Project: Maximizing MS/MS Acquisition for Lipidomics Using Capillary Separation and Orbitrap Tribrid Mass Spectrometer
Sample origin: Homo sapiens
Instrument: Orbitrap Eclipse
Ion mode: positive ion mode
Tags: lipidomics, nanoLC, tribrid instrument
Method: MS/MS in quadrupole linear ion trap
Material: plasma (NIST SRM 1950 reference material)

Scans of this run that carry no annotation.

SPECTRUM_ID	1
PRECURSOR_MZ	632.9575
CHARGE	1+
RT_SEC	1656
# m/z (Th)	Abund
354.988	185
355.884	150
382.731	910
384.942	131
397.692	305
398.183	203
398.902	162
401.081	105
424.653	359
425.071	350
426.020	275
438.902	103
439.333	174
439.769	293
441.083	189
466.567	222
466.959	625
481.796	789
482.912	117
508.459	141
508.885	999
509.363	100
523.566	119
524.065	844
550.836	945
551.247	131
583.230	167
586.954	150

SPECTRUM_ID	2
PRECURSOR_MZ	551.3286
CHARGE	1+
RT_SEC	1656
# m/z (Th)	Abund
239.063	27
327.145	26
345.303	48
383.178	111
439.317	417
495.327	999

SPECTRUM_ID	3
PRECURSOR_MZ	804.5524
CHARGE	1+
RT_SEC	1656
# m/z (Th)	Abund
86.118	162
146.926	197
184.151	713
185.117	94
313.307	59
337.309	22
439.143	21
495.307	182
495.774	23
551.367	263
599.526	102
607.478	241
621.545	999
622.513	21
663.428	167
745.491	318

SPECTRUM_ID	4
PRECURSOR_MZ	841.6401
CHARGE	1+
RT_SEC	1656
# m/z (Th)	Abund
86.079	65
183.988	999
185.072	329
186.065	180
841.637	54

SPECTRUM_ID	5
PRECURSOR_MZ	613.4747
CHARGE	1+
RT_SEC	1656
# m/z (Th)	Abund
85.036	33
97.016	39
123.122	30
300.166	23
327.293	20
355.965	46
357.070	27
445.257	129
501.439	999
557.478	592

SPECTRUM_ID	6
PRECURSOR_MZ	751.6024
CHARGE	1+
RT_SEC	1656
# m/z (Th)	Abund
81.069	56
86.030	87
88.087	291
94.973	63
129.084	39
146.901	98
184.051	999
185.017	218
186.073	310
187.040	86
269.217	58
359.175	37
361.324	116
362.276	201
364.347	44
387.425	54
388.315	81
391.298	91
551.419	52
552.343	63
568.550	61
608.480	153
627.615	137
639.459	92
664.508	214
692.512	141
695.587	125
751.600	183

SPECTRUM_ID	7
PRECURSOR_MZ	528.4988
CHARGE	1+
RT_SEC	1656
# m/z (Th)	Abund
59.904	58
71.045	103
85.060	351
87.108	68
104.077	678
111.097	83
124.913	60
162.987	124
178.155	55
180.966	134
184.040	999
186.194	45
229.140	72
283.289	164
309.321	200
311.200	84
356.938	94
387.234	66
398.937	49
401.213	47
423.244	52
439.416	49
440.056	54
468.929	73
469.267	255
472.317	159
490.081	47
510.495	205

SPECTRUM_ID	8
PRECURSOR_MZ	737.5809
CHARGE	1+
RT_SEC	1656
# m/z (Th)	Abund
86.108	47
146.963	33
184.062	999
185.003	135
185.987	94
495.275	43
496.333	62
551.350	59
552.387	166
607.282	24
607.627	40
608.364	250
613.602	30
625.699	28
663.515	32
664.522	318

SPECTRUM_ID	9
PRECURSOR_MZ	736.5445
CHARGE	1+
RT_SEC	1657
# m/z (Th)	Abund
86.024	35
184.082	999
185.072	291
186.111	126
495.329	133
551.351	239
607.413	234
608.007	22
663.502	360

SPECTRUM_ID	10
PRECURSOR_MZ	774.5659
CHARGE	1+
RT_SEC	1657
# m/z (Th)	Abund
86.095	60
146.982	75
184.095	999
185.024	163
314.389	519
315.347	953
570.587	45
592.574	103
651.584	24
716.581	64

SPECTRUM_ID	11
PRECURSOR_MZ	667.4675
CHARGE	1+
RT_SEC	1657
# m/z (Th)	Abund
109.085	35
184.042	209
185.079	111
203.128	34
227.166	72
241.294	39
269.214	107
293.267	54
337.181	35
339.164	107
359.023	32
385.375	90
442.322	61
497.324	52
498.333	310
499.312	270
543.495	97
553.305	98
554.244	364
554.575	246
555.022	33
555.323	498
555.740	94
609.366	31
609.867	50
610.403	353
611.420	999
612.036	71

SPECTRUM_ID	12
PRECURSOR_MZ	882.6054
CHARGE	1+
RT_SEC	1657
# m/z (Th)	Abund
86.078	122
102.118	183
146.889	99
184.137	868
284.330	87
289.867	93
297.138	99
298.166	145
300.899	92
305.178	171
305.915	967
307.025	129
308.146	83
373.245	145
445.318	111
522.410	89
526.293	102
528.214	138
552.475	143
577.437	86
597.166	161
605.566	999
605.958	170
606.295	173
612.641	136
677.739	110
699.403	100
798.656	86

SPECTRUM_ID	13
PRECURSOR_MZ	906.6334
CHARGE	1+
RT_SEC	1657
# m/z (Th)	Abund
183.863	379
264.301	999
265.231	586
267.330	268
286.771	392
299.867	352
309.870	253
369.727	265
502.195	260
506.299	276
512.450	351
518.387	296
527.353	254
584.344	312
598.333	277
608.684	240
617.577	249
628.606	615
629.346	623
629.716	429
630.545	286
632.910	276
647.668	678
651.465	366
683.600	345
709.972	328
742.778	239
809.903	393

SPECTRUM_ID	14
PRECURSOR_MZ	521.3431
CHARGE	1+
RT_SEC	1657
# m/z (Th)	Abund
59.994	22
73.065	26
86.055	56
97.053	32
102.122	55
103.039	20
104.099	612
105.060	59
109.136	42
121.009	35
135.077	24
166.946	42
184.067	999
185.032	244
223.117	55
224.919	22
282.096	32
283.080	53
296.944	36
299.025	41
300.146	22
301.036	46
409.209	34
416.932	33
465.338	143
485.260	35
485.594	26
503.338	311

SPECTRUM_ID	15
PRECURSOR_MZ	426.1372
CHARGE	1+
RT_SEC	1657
# m/z (Th)	Abund
58.901	100
66.997	264
69.080	188
70.953	135
71.960	170
80.991	124
85.050	227
89.047	112
101.039	420
119.047	112
123.142	271
136.928	141
184.027	168
202.135	208
210.157	209
229.081	999
271.071	543
284.309	132
289.056	112
326.068	146
338.412	105
355.154	199
355.916	848
356.349	154
370.363	107
383.935	145
397.754	176
408.232	247

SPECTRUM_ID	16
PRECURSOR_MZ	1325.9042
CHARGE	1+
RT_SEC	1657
# m/z (Th)	Abund
95.118	73
184.108	66
349.155	56
465.720	51
495.314	999
518.608	56
520.646	52
540.726	222
551.123	448
551.627	337
561.964	176
562.935	179
566.069	102
572.743	132
596.868	57
607.425	487
663.250	382
663.596	719
664.048	219
753.340	64
782.325	56
793.638	63
834.531	139
911.220	77
971.956	84
1007.486	77
1215.757	64
1224.524	149

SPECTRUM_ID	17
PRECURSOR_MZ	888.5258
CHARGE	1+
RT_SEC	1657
# m/z (Th)	Abund
86.091	301
123.036	74
124.957	62
184.039	999
241.843	60
252.062	52
264.299	262
269.124	82
284.035	57
284.957	53
286.012	116
323.889	74
341.295	73
342.168	110
355.352	51
447.466	53
478.367	75
502.401	178
502.712	61
504.162	51
506.337	232
558.003	58
628.617	266
645.378	61
652.577	65
768.611	67
820.860	53
870.701	50

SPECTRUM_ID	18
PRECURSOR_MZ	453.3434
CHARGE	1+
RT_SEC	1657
# m/z (Th)	Abund
56.957	84
66.984	167
69.011	75
81.085	99
84.953	197
95.032	335
97.129	101
109.052	90
111.073	82
113.075	280
120.886	93
131.027	60
144.980	68
159.073	116
175.086	62
209.015	276
210.085	473
226.130	179
271.145	101
307.101	98
336.413	260
341.172	364
368.973	86
397.033	108
397.348	298
412.332	63
417.427	233
435.244	999

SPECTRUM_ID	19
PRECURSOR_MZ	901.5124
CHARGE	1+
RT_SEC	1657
# m/z (Th)	Abund
86.020	73
104.076	202
118.073	82
119.018	70
119.996	70
184.051	999
184.941	170
238.280	70
267.046	91
272.834	83
279.905	164
281.166	363
296.959	499
298.074	99
306.075	82
314.896	72
322.985	73
324.985	977
325.933	205
359.184	77
478.324	100
504.350	134
506.378	86
515.588	124
618.336	91
757.505	83
771.125	120
811.659	125

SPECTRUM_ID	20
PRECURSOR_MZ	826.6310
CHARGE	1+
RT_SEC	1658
# m/z (Th)	Abund
86.098	50
184.053	999
185.114	145
186.051	120
628.612	26
685.548	27

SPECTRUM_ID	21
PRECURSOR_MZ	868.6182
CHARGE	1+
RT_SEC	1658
# m/z (Th)	Abund
81.058	78
93.078	36
95.028	56
97.067	27
102.067	48
104.070	109
119.086	31
146.870	418
183.926	230
202.189	53
305.831	146
306.209	123
324.176	23
345.076	27
359.370	26
485.183	29
534.316	23
560.182	27
600.571	43
663.469	66
663.771	62
685.541	626
685.924	98
749.561	25
783.610	76
809.579	999
809.992	56
850.490	30

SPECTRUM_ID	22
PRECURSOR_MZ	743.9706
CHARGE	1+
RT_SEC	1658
# m/z (Th)	Abund
70.992	102
86.088	192
124.952	21
146.978	238
184.080	653
239.260	20
411.778	70
426.907	30
453.821	43
468.749	54
495.979	74
510.905	58
524.910	25
537.659	452
538.230	50
559.560	172
619.856	110
683.498	999
684.048	28
684.391	30

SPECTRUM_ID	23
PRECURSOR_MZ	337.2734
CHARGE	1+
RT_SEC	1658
# m/z (Th)	Abund
54.978	416
57.037	999
58.982	192
67.035	625
69.024	817
70.971	183
81.080	838
82.992	472
85.016	187
87.026	558
93.029	287
95.109	920
97.083	478
105.004	245
109.067	543
123.163	423
133.142	187
137.049	320
149.136	249
161.100	184
163.038	178
175.009	225
221.120	614
231.205	209
263.242	224
277.116	346
281.006	222
319.155	348

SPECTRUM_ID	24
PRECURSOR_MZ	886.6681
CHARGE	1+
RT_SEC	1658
# m/z (Th)	Abund
86.011	171
99.041	47
104.116	407
123.060	42
146.974	53
151.006	35
184.021	999
235.060	50
267.177	34
267.991	198
283.038	50
283.841	194
321.811	97
323.933	33
373.220	40
448.356	34
500.011	38
506.393	76
512.237	33
548.460	38
603.549	194
604.831	43
626.695	75
629.335	54
703.509	144
704.505	48
768.820	49
868.842	66

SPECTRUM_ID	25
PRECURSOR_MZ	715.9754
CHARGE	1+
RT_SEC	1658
# m/z (Th)	Abund
183.920	198
357.919	195
384.858	269
385.718	999
399.717	302
400.969	172
401.775	221
426.658	404
427.478	200
427.939	744
442.795	366
468.723	225
469.865	652
484.787	455
494.778	274
510.937	215
511.829	636
512.179	441
515.776	526
516.786	213
522.885	347
543.892	323
550.897	160
564.999	197
565.936	171
579.855	588
592.919	327
607.013	485

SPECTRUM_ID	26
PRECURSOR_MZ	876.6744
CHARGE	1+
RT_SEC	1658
# m/z (Th)	Abund
83.042	25
86.072	91
102.111	55
103.072	32
124.981	21
146.914	92
165.071	23
184.133	999
185.036	100
186.020	36
305.772	37
306.085	23
306.914	22
343.157	33
404.217	27
450.347	20
467.333	25
480.032	26
533.033	23
603.502	38
606.345	21
625.180	24
625.564	119
693.822	51
749.580	75
802.624	22
808.619	34
817.470	34

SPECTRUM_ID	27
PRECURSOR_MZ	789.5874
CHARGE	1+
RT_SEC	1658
# m/z (Th)	Abund
86.104	56
184.066	999
185.088	350
186.064	264
187.063	34

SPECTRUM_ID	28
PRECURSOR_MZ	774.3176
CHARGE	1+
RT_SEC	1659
# m/z (Th)	Abund
81.065	47
86.113	94
91.122	40
95.099	54
105.067	35
119.096	31
121.113	29
146.961	199
184.141	999
185.052	265
186.027	86
294.304	94
307.279	39
314.317	154
315.383	591
316.371	672
385.288	639
387.371	33
392.348	227
426.819	45
510.944	35
542.822	39
571.635	58
578.955	34
592.518	53
593.621	189
652.564	50
717.584	105

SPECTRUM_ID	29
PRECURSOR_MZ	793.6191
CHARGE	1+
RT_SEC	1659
# m/z (Th)	Abund
86.048	176
124.974	22
146.952	133
184.118	828
185.002	107
315.346	77
570.648	27
588.643	47
610.697	999
652.575	61
734.658	670
776.265	42

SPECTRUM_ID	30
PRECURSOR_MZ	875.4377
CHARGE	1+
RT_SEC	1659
# m/z (Th)	Abund
87.124	46
96.063	24
102.084	151
104.121	47
146.996	33
184.052	999
185.118	158
186.065	37
242.859	29
305.949	93
315.125	24
464.460	54
465.343	42
692.505	37
807.410	24

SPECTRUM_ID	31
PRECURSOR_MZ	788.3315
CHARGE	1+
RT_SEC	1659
# m/z (Th)	Abund
184.081	999
185.002	288
186.011	107

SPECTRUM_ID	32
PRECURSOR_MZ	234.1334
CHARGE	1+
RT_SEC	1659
# m/z (Th)	Abund
44.918	228
54.928	88
56.924	80
67.058	70
71.007	42
83.089	83
88.985	95
92.883	49
99.061	34
100.061	28
101.101	92
111.050	741
121.928	87
129.086	122
135.090	39
137.054	29
147.014	67
155.040	584
173.025	902
178.022	63
191.162	41
199.014	68
204.022	28
205.978	49
215.987	56
217.112	890
219.170	47
234.134	999

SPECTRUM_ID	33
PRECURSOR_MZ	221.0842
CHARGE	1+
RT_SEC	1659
# m/z (Th)	Abund
57.080	55
58.914	24
73.033	252
74.011	20
75.014	96
80.957	30
83.079	22
89.055	23
90.971	255
92.061	24
93.048	159
95.037	47
97.040	22
107.087	21
109.087	34
111.045	22
121.037	45
123.145	39
135.127	24
139.009	20
145.107	31
148.955	999
162.967	36
165.213	25
177.000	41
205.147	45
208.906	49
209.239	29

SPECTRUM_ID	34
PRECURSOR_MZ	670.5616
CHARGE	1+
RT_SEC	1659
# m/z (Th)	Abund
66.950	75
69.027	30
71.029	34
73.966	27
85.001	55
95.029	119
97.073	26
109.075	44
119.084	62
137.975	31
149.094	28
151.175	25
224.755	27
339.302	26
341.351	26
355.008	72
361.279	40
370.936	26
383.330	36
387.183	25
397.313	270
411.393	387
425.282	251
425.651	52
502.494	29
506.387	25
523.470	999
566.240	25

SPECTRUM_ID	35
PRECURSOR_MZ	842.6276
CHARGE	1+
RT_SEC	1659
# m/z (Th)	Abund
71.080	42
81.030	34
85.069	25
86.067	213
97.108	41
104.113	75
125.139	24
146.838	190
175.084	25
184.092	999
185.062	137
186.083	71
236.226	26
306.000	283
366.983	25
478.265	31
491.542	40
575.516	30
637.145	25
637.692	63
659.598	383
662.603	24
701.450	40
752.693	30
777.938	42
783.567	658
784.365	27
842.637	461

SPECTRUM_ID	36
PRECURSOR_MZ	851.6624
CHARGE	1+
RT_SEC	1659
# m/z (Th)	Abund
86.041	90
162.881	21
184.066	999
185.051	204
186.038	92
668.752	171
792.585	58

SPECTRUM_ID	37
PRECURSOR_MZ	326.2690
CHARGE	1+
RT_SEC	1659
# m/z (Th)	Abund
45.067	62
57.015	327
57.933	68
59.054	999
61.969	163
66.955	49
69.075	111
80.991	51
88.066	336
89.117	119
95.101	125
97.067	64
106.903	51
109.022	109
117.107	111
120.983	348
137.100	94
165.116	245
175.108	71
182.997	303
228.086	87
242.051	610
249.185	79
266.088	86
291.206	104
298.299	77
308.687	49
309.120	62

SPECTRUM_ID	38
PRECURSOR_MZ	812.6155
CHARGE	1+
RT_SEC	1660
# m/z (Th)	Abund
183.986	999
186.039	29
524.424	25

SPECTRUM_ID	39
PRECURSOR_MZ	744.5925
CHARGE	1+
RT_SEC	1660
# m/z (Th)	Abund
86.115	40
184.068	999
185.030	108
604.586	193

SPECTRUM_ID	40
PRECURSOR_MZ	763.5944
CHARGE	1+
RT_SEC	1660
# m/z (Th)	Abund
86.075	52
184.135	999
185.065	361
186.091	241
187.054	38
286.295	24

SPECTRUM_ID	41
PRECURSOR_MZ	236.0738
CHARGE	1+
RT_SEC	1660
# m/z (Th)	Abund
40.945	26
55.928	90
56.971	424
58.030	162
58.918	79
76.953	56
95.068	430
99.058	32
102.040	38
104.111	104
104.979	90
107.094	39
123.081	51
133.028	45
138.095	33
141.026	526
144.121	30
159.075	38
160.145	33
162.030	31
163.190	28
175.118	31
179.087	119
180.078	363
190.087	37
194.222	49
218.067	43
219.074	999

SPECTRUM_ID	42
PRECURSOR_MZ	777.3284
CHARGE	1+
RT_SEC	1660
# m/z (Th)	Abund
78.994	66
81.043	84
86.113	119
91.081	71
93.065	83
95.022	82
96.990	61
105.107	77
107.112	56
147.013	173
184.030	999
185.086	219
186.090	113
294.319	77
314.218	95
315.340	112
316.383	236
317.323	181
385.294	615
386.283	880
392.319	164
393.314	155
512.040	96
579.870	56
593.553	109
594.555	181
718.634	155
760.299	271

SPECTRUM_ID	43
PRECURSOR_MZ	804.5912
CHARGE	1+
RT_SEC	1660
# m/z (Th)	Abund
86.008	121
97.071	22
142.050	32
146.935	198
184.031	503
184.946	31
313.266	46
495.291	201
551.377	235
599.548	89
607.456	194
621.552	999
663.546	142
745.530	302

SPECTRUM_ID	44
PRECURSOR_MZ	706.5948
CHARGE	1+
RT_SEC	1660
# m/z (Th)	Abund
184.059	999
185.035	123
186.140	50

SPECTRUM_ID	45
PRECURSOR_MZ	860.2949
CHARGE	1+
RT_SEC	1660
# m/z (Th)	Abund
73.892	25
84.966	50
87.073	47
118.138	29
146.949	35
184.100	187
285.239	29
286.873	24
300.344	736
301.334	999
577.523	25
578.741	31
601.799	23
656.576	62
678.577	156
679.016	46
802.591	92
802.985	21
819.189	32

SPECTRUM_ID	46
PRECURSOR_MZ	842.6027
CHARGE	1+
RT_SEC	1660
# m/z (Th)	Abund
81.052	62
85.030	36
86.059	279
93.046	37
97.120	49
104.066	30
104.937	31
125.021	73
130.868	29
146.930	341
184.018	866
184.985	155
186.056	72
271.076	24
305.939	170
329.150	33
399.425	24
428.271	28
445.179	24
478.682	39
490.571	28
506.344	80
637.782	39
659.571	708
701.504	28
737.653	27
769.215	31
783.626	999

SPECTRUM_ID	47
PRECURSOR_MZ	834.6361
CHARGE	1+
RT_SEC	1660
# m/z (Th)	Abund
86.103	96
125.046	21
147.012	91
184.090	999
629.582	50
651.591	288
775.591	109
834.637	103

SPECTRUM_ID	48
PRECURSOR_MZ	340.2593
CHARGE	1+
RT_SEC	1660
# m/z (Th)	Abund
54.956	290
56.922	960
58.907	271
69.067	551
70.977	344
82.982	515
86.968	297
93.080	340
95.882	279
97.028	624
100.131	919
102.003	520
109.129	258
123.076	538
125.119	283
149.010	324
164.995	360
182.157	735
193.045	418
209.123	500
210.101	999
213.178	732
226.990	424
249.042	362
277.113	327
283.278	563
283.967	265
284.296	520

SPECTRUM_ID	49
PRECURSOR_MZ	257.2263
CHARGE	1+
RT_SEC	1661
# m/z (Th)	Abund
54.952	262
56.963	999
68.983	205
71.054	458
80.996	179
83.117	209
85.050	116
97.081	137
99.022	184
108.051	512
113.141	116
121.068	136
123.015	246
133.112	341
135.971	187
141.081	169
142.119	482
144.992	180
147.072	302
149.016	144
159.009	122
173.152	140
175.038	204
183.214	353
187.031	154
197.176	145
200.925	190
210.993	141

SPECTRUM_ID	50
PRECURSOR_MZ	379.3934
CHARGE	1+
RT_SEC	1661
# m/z (Th)	Abund
57.012	999
66.928	96
69.035	452
70.996	888
80.961	258
83.009	327
85.961	97
95.088	477
104.885	109
107.036	109
109.095	519
122.877	117
127.108	524
134.982	97
148.946	113
151.124	141
154.805	91
165.101	92
183.223	86
208.918	98
232.139	410
249.891	164
250.313	134
286.023	84
315.298	91
319.099	133
343.134	91
361.296	204

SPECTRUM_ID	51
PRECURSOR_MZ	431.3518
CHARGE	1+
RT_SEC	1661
# m/z (Th)	Abund
57.022	183
69.013	84
70.919	88
73.082	199
80.952	106
90.957	257
119.036	84
123.078	105
125.116	109
133.076	178
148.965	167
150.993	282
153.175	92
165.152	204
166.986	999
168.880	97
177.011	88
181.150	112
192.948	104
202.237	118
207.223	160
217.094	242
221.189	84
319.176	95
342.800	85
359.854	120
361.078	617
403.368	86
